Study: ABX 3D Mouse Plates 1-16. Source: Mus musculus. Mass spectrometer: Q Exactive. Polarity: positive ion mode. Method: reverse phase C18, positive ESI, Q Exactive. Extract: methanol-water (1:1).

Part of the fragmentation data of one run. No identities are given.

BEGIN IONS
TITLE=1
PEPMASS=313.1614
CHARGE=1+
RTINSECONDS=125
70.0653 10
72.0810 6
84.0807 17
86.0964 19
110.0713 7
168.8207 5
190.9923 5
221.9300 5
292.2350 5
313.1612 100
END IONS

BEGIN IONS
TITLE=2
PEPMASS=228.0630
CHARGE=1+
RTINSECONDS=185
70.0655 7
86.0965 100
88.0759 6
228.0655 13
END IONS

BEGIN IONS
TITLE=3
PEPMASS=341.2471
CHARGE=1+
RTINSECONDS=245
67.0546 9
81.0702 9
109.1011 9
133.1012 8
145.1016 9
159.1169 8
173.1326 11
213.1652 9
281.2266 13
341.2479 100
END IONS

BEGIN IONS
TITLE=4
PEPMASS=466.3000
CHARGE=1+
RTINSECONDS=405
317.2443 87
341.1168 9
423.4671 8
466.3054 100
END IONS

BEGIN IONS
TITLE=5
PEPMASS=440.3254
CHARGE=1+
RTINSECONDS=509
90.9772 7
158.0338 23
169.1640 6
305.2800 8
440.3255 100
END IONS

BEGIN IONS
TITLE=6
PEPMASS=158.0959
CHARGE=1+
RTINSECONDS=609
58.0655 2
90.9766 30
158.0965 100
END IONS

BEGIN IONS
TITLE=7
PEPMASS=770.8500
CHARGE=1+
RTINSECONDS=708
59.0497 1
90.9767 45
117.0908 1
158.9641 49
226.9516 100
294.9393 2
362.9269 16
430.9144 5
508.6723 1
END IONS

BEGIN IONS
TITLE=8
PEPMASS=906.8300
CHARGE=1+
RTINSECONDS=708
90.9767 51
95.9822 2
158.9642 55
226.9515 100
362.9257 21
430.9148 11
442.2897 2
546.3203 3
586.4900 2
640.8924 3
END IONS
